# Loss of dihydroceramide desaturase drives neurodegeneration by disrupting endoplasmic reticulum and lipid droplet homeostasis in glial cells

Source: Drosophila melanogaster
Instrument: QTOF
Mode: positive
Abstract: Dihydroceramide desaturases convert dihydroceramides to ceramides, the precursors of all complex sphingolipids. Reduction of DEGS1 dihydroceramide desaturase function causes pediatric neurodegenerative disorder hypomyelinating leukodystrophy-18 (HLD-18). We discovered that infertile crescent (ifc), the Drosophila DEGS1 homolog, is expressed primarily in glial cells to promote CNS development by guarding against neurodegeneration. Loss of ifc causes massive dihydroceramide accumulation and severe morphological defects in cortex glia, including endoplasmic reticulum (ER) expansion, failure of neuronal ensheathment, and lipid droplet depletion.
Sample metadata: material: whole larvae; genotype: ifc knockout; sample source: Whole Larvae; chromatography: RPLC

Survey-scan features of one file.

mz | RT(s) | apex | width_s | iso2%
1018.691 | 69 | 2.4e3 | 8 | -
1297.565 | 69 | 2.2e3 | 6 | -
1517.476 | 70 | 8.0e3 | 6 | -
1219.571 | 70 | 7.3e3 | 5 | -
1281.558 | 70 | 6.9e3 | 6 | -
1294.561 | 70 | 6.1e3 | 6 | -
1098.863 | 70 | 5.9e3 | 5 | -
1513.470 | 70 | 5.5e3 | 7 | -
1284.176 | 70 | 5.3e3 | 6 | -
1219.772 | 70 | 5.1e3 | 5 | -
1576.442 | 70 | 4.9e3 | 5 | -
1278.738 | 70 | 4.8e3 | 6 | -
1279.142 | 70 | 4.7e3 | 6 | -
1521.229 | 70 | 4.5e3 | 6 | -
403.233 | 70 | 4.5e3 | 14 | -
1601.211 | 70 | 4.4e3 | 6 | -
1278.340 | 70 | 4.4e3 | 6 | -
1095.858 | 70 | 4.3e3 | 7 | -
1273.752 | 70 | 4.2e3 | 6 | -
1264.172 | 70 | 4.2e3 | 11 | -
1523.218 | 70 | 4.0e3 | 6 | -
1288.376 | 70 | 3.5e3 | 4 | -
1331.684 | 70 | 3.3e3 | 3 | -
1284.656 | 70 | 3.3e3 | 5 | -
1100.777 | 70 | 3.3e3 | 11 | -
1604.968 | 70 | 3.3e3 | 6 | -
1278.152 | 70 | 3.2e3 | 5 | -
1577.194 | 70 | 3.0e3 | 4 | -
1593.428 | 70 | 2.9e3 | 5 | -
1224.167 | 70 | 2.9e3 | 5 | -
959.125 | 70 | 2.8e3 | 5 | -
1066.119 | 70 | 2.7e3 | 4 | -
961.506 | 70 | 2.5e3 | 3 | -
1271.772 | 70 | 2.5e3 | 4 | -
1520.980 | 70 | 2.5e3 | 5 | -
1213.983 | 70 | 2.4e3 | 4 | -
1527.965 | 70 | 2.4e3 | 4 | -
1258.180 | 70 | 2.3e3 | 12 | -
1243.482 | 70 | 2.2e3 | 6 | -
1274.545 | 70 | 8.7e3 | 6 | -
